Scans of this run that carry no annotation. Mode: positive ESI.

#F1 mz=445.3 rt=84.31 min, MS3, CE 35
strong (>30%): 291.4 290.3
weak (<5%): 180.3 247.6 347.1 154.9 309.2 381.4 150.1 263.5

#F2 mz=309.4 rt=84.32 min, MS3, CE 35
strong (>30%): 195.8 158.1 150.2 129.1 98.2 291.4 132.9 181.0 198.3 253.4 128.1 221.6 144.3
medium (5-30%): 182.1 227.3 151.9 96.1 99.7

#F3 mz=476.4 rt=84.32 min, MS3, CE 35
strong (>30%): 417.5

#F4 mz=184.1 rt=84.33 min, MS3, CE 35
strong (>30%): 86.0 59.8

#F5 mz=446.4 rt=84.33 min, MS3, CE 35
strong (>30%): 291.3 292.3 290.2
medium (5-30%): 429.3 362.0 338.2
weak (<5%): 147.9 168.0

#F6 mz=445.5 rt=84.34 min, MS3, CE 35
strong (>30%): 292.5 291.4 250.4
medium (5-30%): 234.4 368.9 390.8 135.1 212.1 345.8 288.4 334.1

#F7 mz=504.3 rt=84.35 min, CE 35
strong (>30%): 487.4 364.3 486.7
medium (5-30%): 444.1 363.3
weak (<5%): 290.3 289.4 333.2 461.5 346.4 467.7

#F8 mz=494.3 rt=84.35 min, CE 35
strong (>30%): 476.3
medium (5-30%): 184.0
weak (<5%): 417.6 444.7 388.3 448.1 467.7 477.0 308.3

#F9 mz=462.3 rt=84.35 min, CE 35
strong (>30%): 446.4 445.5
medium (5-30%): 310.3 309.1 308.3 173.1
weak (<5%): 421.2 249.4 179.5 444.2 447.4 316.2 182.9

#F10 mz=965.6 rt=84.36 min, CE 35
strong (>30%): 483.8 897.9 609.4 781.8 857.2
medium (5-30%): 504.2

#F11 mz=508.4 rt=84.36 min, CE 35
strong (>30%): 181.0 328.9 472.2 491.0 367.7 490.0 240.3 463.2
medium (5-30%): 449.3 473.6 184.1 206.2 341.8 476.3

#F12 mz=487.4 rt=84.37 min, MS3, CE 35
strong (>30%): 444.4 290.3 443.8
medium (5-30%): 272.4 398.1 333.4 298.5 443.2 289.2 271.1 458.5 182.6
weak (<5%): 207.2 341.4 334.4 422.6 406.8 294.2 265.4 413.5 202.1 194.3

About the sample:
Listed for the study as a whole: food metagenome, blank sample
Instrument: LTQ-FT (Thermo Fisher Scientific)
Sample: organism: food metagenome; food: Pork hum
Project: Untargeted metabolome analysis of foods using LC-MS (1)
